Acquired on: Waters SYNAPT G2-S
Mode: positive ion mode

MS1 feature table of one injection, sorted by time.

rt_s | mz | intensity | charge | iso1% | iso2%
193 | 147.117 | 8.6e2 | - | - | -
193 | 220.133 | 8.2e2 | - | - | -
193 | 240.103 | 7.4e2 | - | - | -
193 | 138.056 | 5.5e2 | - | - | -
193 | 172.097 | 5.0e2 | - | - | -
193 | 357.187 | 4.6e2 | - | - | -
194 | 287.197 | 3.7e3 | - | - | -
194 | 107.086 | 8.2e2 | - | - | -
194 | 209.154 | 7.0e2 | - | - | -
194 | 425.178 | 5.3e2 | - | - | -
194 | 123.081 | 4.8e2 | - | - | -
194 | 372.148 | 3.4e2 | - | - | -
196 | 235.133 | 3.7e3 | - | - | -
196 | 106.066 | 3.0e3 | - | - | -
196 | 217.123 | 2.9e3 | - | - | -
196 | 189.127 | 1.9e3 | - | - | -
196 | 275.126 | 1.5e3 | - | - | -
196 | 463.087 | 1.4e3 | - | - | -
196 | 207.138 | 1.1e3 | - | - | -
196 | 171.117 | 7.5e2 | - | - | -
196 | 191.107 | 6.5e2 | - | - | -
196 | 157.101 | 3.8e2 | - | - | -
197 | 507.114 | 6.5e3 | - | - | -
197 | 412.142 | 4.4e3 | 1 | 22 | -
197 | 266.139 | 2.9e3 | - | - | -
197 | 376.223 | 1.2e3 | - | - | -
197 | 331.082 | 9.9e2 | - | - | -
197 | 235.039 | 9.0e2 | - | - | -
197 | 306.133 | 5.9e2 | - | - | -
197 | 248.129 | 5.1e2 | - | - | -
197 | 411.132 | 4.1e2 | - | - | -
197 | 253.141 | 3.9e2 | - | - | -
198 | 256.155 | 6.2e3 | 1 | 11 | -
198 | 459.129 | 4.4e3 | 1 | 32 | -
198 | 396.111 | 2.9e3 | - | - | -
198 | 477.103 | 2.3e3 | - | - | -
198 | 181.123 | 2.1e3 | - | - | -
198 | 610.212 | 1.5e3 | - | - | -
198 | 239.126 | 9.7e2 | - | - | -
198 | 220.079 | 7.6e2 | - | - | -
198 | 325.085 | 7.3e2 | - | - | -
198 | 258.170 | 6.7e2 | - | - | -
198 | 224.130 | 4.6e2 | - | - | -
198 | 220.138 | 4.3e2 | - | - | -
198 | 195.101 | 4.2e2 | - | - | -
198 | 235.094 | 4.1e2 | - | - | -
198 | 194.082 | 3.4e2 | - | - | -
199 | 415.164 | 3.8e3 | - | - | -
199 | 227.060 | 2.6e3 | - | - | -
199 | 216.139 | 9.7e2 | - | - | -
199 | 431.137 | 9.2e2 | - | - | -
199 | 287.091 | 8.2e2 | - | - | -
199 | 513.132 | 7.9e2 | - | - | -
199 | 145.068 | 7.1e2 | - | - | -
199 | 301.073 | 6.6e2 | - | - | -
199 | 209.049 | 5.3e2 | - | - | -
199 | 328.214 | 4.8e2 | - | - | -
199 | 139.007 | 4.8e2 | - | - | -
199 | 481.114 | 3.7e2 | - | - | -
200 | 161.060 | 2.4e3 | - | - | -
200 | 211.095 | 1.5e3 | - | - | -
200 | 227.176 | 1.5e3 | - | - | -
200 | 251.127 | 8.9e2 | - | - | -
200 | 199.181 | 8.2e2 | - | - | -
200 | 220.100 | 7.6e2 | - | - | -
200 | 379.170 | 7.2e2 | - | - | -
200 | 263.128 | 4.4e2 | - | - | -
200 | 265.106 | 4.4e2 | - | - | -
200 | 401.177 | 3.5e2 | - | - | -
201 | 197.129 | 7.8e3 | - | - | -
201 | 271.060 | 5.1e3 | - | - | -
201 | 273.112 | 1.2e3 | - | - | -
201 | 466.171 | 8.8e2 | - | - | -
201 | 193.134 | 8.0e2 | - | - | -
201 | 262.125 | 7.8e2 | - | - | -
201 | 337.159 | 6.6e2 | - | - | -
201 | 265.142 | 6.4e2 | - | - | -
201 | 345.154 | 4.0e2 | - | - | -
201 | 174.093 | 3.5e2 | - | - | -
202 | 226.144 | 1.4e3 | - | - | -
202 | 279.093 | 1.2e3 | - | - | -
202 | 541.804 | 8.5e2 | 2 | 61 | -
202 | 153.055 | 8.4e2 | - | - | -
202 | 295.152 | 6.0e2 | - | - | -
202 | 223.132 | 4.3e2 | - | - | -
203 | 460.211 | 2.0e3 | - | - | -
203 | 303.087 | 5.1e2 | - | - | -
203 | 184.099 | 4.4e2 | - | - | -
203 | 174.056 | 3.5e2 | - | - | -
204 | 293.138 | 3.1e3 | - | - | -
204 | 197.082 | 2.9e3 | - | - | -
204 | 509.163 | 1.4e3 | - | - | -
204 | 504.208 | 1.3e3 | 1 | 22 | -
204 | 358.223 | 1.2e3 | - | - | -
204 | 311.149 | 9.6e2 | - | - | -
204 | 230.139 | 7.4e2 | - | - | -
204 | 216.102 | 4.6e2 | - | - | -
204 | 113.964 | 3.6e2 | - | - | -
205 | 130.066 | 4.0e3 | - | - | -
205 | 176.071 | 1.5e3 | - | - | -
